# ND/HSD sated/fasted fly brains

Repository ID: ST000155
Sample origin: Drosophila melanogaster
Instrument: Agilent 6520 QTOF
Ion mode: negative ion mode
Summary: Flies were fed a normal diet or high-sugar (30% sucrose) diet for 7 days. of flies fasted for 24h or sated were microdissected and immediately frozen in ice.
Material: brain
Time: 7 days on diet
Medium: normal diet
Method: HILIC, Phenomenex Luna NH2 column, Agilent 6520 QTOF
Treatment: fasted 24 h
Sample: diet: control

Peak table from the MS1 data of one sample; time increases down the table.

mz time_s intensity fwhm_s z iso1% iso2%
114.926 1797 9.9e2 43 - - -
260.921 1797 7.7e2 6 - - -
364.887 1798 7.9e2 8 - - -
330.984 1800 6.8e2 15 - - -
137.937 1801 1.1e3 56 - - -
958.972 1801 9.6e2 55 - - -
192.904 1802 1.4e3 6 - - -
294.891 1802 1.3e3 17 - - -
177.041 1802 1.0e3 28 - - -
723.981 1803 1.4e3 138 - - -
312.985 1804 8.6e2 10 - - -
260.920 1805 1.2e3 20 - - -
435.086 1805 1.0e3 6 - - -
657.793 1806 8.1e2 57 - - -
810.963 1807 7.9e2 13 - - -
358.879 1808 1.3e3 60 - - -
150.936 1808 1.1e3 35 - - -
138.936 1808 9.6e2 20 - - -
639.783 1808 6.7e2 51 - - -
257.924 1809 1.7e3 90 - - -
499.845 1809 9.0e2 8 - - -
285.098 1810 1.3e3 26 - - -
253.020 1810 1.1e3 57 - - -
261.061 1810 8.0e2 7 - - -
637.787 1810 6.7e2 41 - - -
983.997 1811 1.6e3 99 - - -
235.183 1811 1.1e3 9 - - -
247.052 1811 7.4e2 14 - - -
560.808 1814 8.0e2 18 - - -
212.076 1814 6.9e2 6 - - -
697.460 1815 6.8e2 29 - - -
354.854 1816 9.5e2 27 - - -
168.963 1816 7.9e2 9 - - -
247.049 1816 7.9e2 13 - - -
176.929 1816 7.4e2 14 - - -
312.981 1816 7.2e2 7 - - -
293.891 1817 1.3e3 109 - - -
533.811 1818 1.3e3 52 - - -
195.031 1818 7.0e2 17 - - -
233.924 1819 2.0e3 162 - - -
314.905 1819 7.7e2 14 - - -
287.908 1819 6.8e2 10 - - -
580.814 1820 1.2e3 62 - - -
356.843 1821 6.7e2 24 - - -
520.846 1822 1.1e3 62 - - -
374.853 1822 8.0e2 37 - - -
596.809 1822 7.6e2 15 - - -
339.899 1822 7.6e2 32 - - -
165.019 1823 1.4e3 19 - - -
212.914 1824 7.0e2 10 - - -
196.904 1825 8.7e2 57 - - -
209.068 1825 8.7e2 91 - - -
234.925 1826 1.5e3 9 - - -
413.870 1826 9.8e2 9 - - -
709.951 1829 6.9e2 16 - - -
177.042 1830 1.2e3 37 - - -
137.935 1830 8.9e2 29 - - -
194.903 1830 8.7e2 13 - - -
293.178 1830 7.6e2 4 - - -
287.912 1830 7.2e2 26 - - -
138.937 1831 8.5e2 28 - - -
499.838 1832 9.1e2 17 - - -
711.479 1832 6.6e2 22 - - -
435.084 1833 1.6e3 97 - - -
312.983 1833 7.6e2 33 - - -
270.881 1834 2.0e3 134 - - -
430.834 1834 1.1e3 112 - - -
254.905 1834 7.1e2 23 - - -
259.921 1835 1.4e3 110 - - -
477.839 1835 1.0e3 97 - - -
724.490 1835 8.2e2 16 - - -
141.015 1835 7.2e2 19 - - -
807.991 1836 8.4e2 43 - - -
439.875 1837 1.4e3 133 - - -
150.935 1838 1.3e3 32 - - -
330.913 1838 8.7e2 11 - - -
413.853 1838 8.6e2 7 - - -
152.933 1839 7.5e2 15 - - -
198.953 1840 6.8e2 71 - - -
285.047 1841 1.5e3 65 - - -
596.816 1841 6.7e2 41 - - -
356.994 1842 1.5e3 165 - - -
260.920 1842 8.2e2 21 - - -
176.928 1842 7.8e2 42 - - -
612.786 1842 7.1e2 74 - - -
710.974 1844 1.0e3 109 - - -
171.138 1845 1.5e3 259 - - -
311.904 1845 8.8e2 49 - - -
294.889 1847 1.3e3 51 - - -
247.049 1848 9.4e2 12 - - -
254.905 1849 7.7e2 16 - - -
364.891 1850 9.0e2 56 - - -
168.964 1850 7.4e2 42 - - -
285.098 1851 1.5e3 45 - - -
233.043 1851 9.6e2 22 - - -
958.973 1852 1.3e3 82 - - -
235.180 1852 1.2e3 41 - - -
1031.978 1852 1.2e3 13 - - -
969.001 1852 1.1e3 94 - - -
881.024 1852 9.3e2 27 - - -
314.902 1852 9.0e2 20 - - -
794.010 1852 7.5e2 27 - - -
354.853 1853 1.1e3 37 - - -
455.835 1853 1.0e3 83 - - -
314.897 1855 9.8e2 12 - - -
247.052 1855 9.3e2 6 - - -
199.170 1856 8.6e2 97 - - -
434.100 1856 7.1e2 30 - - -
214.913 1857 1.1e3 30 - - -
177.040 1857 1.1e3 13 - - -
330.916 1857 1.1e3 63 - - -
270.879 1858 1.6e3 13 - - -
435.080 1858 1.5e3 11 - - -
697.461 1858 6.9e2 17 - - -
272.877 1858 6.9e2 10 - - -
227.202 1858 6.8e2 67 - - -
364.891 1859 6.9e2 14 - - -
193.054 1860 1.2e3 93 - - -
724.482 1861 9.9e2 19 - - -
194.937 1862 1.7e3 30 - - -
520.842 1862 1.0e3 11 - - -
150.938 1863 7.4e2 10 - - -
370.870 1864 1.6e3 20 - - -
594.775 1864 9.2e2 55 - - -
339.895 1864 7.5e2 20 - - -
174.061 1864 6.7e2 12 - - -
177.040 1865 1.2e3 19 - - -
502.837 1865 6.9e2 18 - - -
247.049 1866 9.0e2 7 - - -
234.922 1867 2.0e3 96 - - -
439.879 1868 1.1e3 8 - - -
706.994 1868 8.5e2 121 - - -
174.057 1868 8.0e2 7 - - -
193.054 1870 1.2e3 48 - - -
501.836 1870 8.1e2 17 - - -
276.929 1871 8.3e2 35 - - -
430.838 1871 8.0e2 9 - - -
233.047 1871 7.8e2 9 - - -
176.931 1871 7.7e2 6 - - -
288.911 1872 1.6e3 13 - - -
150.935 1872 1.3e3 32 - - -
293.180 1872 7.2e2 15 - - -
193.056 1873 9.7e2 7 - - -
212.911 1874 6.7e2 16 - - -
253.022 1875 7.3e2 12 - - -
260.918 1876 9.0e2 62 - - -
724.484 1876 8.5e2 23 - - -
254.904 1877 9.5e2 16 - - -
413.822 1878 8.0e2 19 - - -
379.910 1878 7.1e2 9 - - -
330.917 1879 8.2e2 5 - - -
272.881 1879 6.8e2 21 - - -
247.047 1880 1.0e3 11 - - -
285.048 1881 1.3e3 32 - - -
253.020 1881 1.2e3 77 - - -
358.880 1881 1.1e3 46 - - -
174.060 1881 7.6e2 15 - - -
214.913 1882 1.1e3 32 - - -
194.903 1882 8.0e2 17 - - -
285.044 1884 1.6e3 4 - - -
533.807 1884 1.0e3 13 - - -
137.937 1884 8.5e2 41 - - -
254.907 1885 8.3e2 24 - - -
212.915 1885 7.1e2 6 - - -
968.991 1886 6.9e2 13 - - -
441.875 1888 7.7e2 6 - - -
723.480 1889 1.3e3 39 - - -
413.875 1889 1.2e3 31 - - -
196.902 1889 9.0e2 15 - - -
168.963 1889 7.2e2 19 - - -
152.932 1890 9.5e2 30 - - -
177.038 1891 1.0e3 9 - - -
249.017 1892 1.2e3 7 - - -
314.904 1892 8.7e2 9 - - -
176.929 1893 7.6e2 38 - - -
141.016 1893 7.5e2 15 - - -
285.099 1894 1.7e3 88 - - -
354.854 1894 9.1e2 38 - - -
261.058 1894 8.7e2 4 - - -
442.869 1894 8.4e2 81 - - -
356.846 1894 6.6e2 41 - - -
270.881 1896 1.8e3 108 - - -
441.868 1897 1.0e3 32 - - -
156.946 1899 2.0e3 257 - - -
364.888 1899 8.3e2 82 - - -
174.058 1899 7.1e2 21 - - -
807.989 1900 9.2e2 50 - - -
501.836 1902 8.3e2 23 - - -
192.903 1903 1.7e3 178 - - -
458.830 1903 1.1e3 43 - - -
490.796 1903 6.8e2 9 - - -
399.864 1904 7.1e2 26 - - -
272.881 1905 7.4e2 26 - - -
339.896 1905 7.1e2 22 - - -
177.041 1907 1.2e3 13 - - -
247.048 1907 1.0e3 6 - - -
196.906 1907 7.1e2 12 - - -
209.070 1908 8.7e2 39 - - -
209.065 1909 7.5e2 14 - - -
257.925 1910 1.1e3 9 - - -
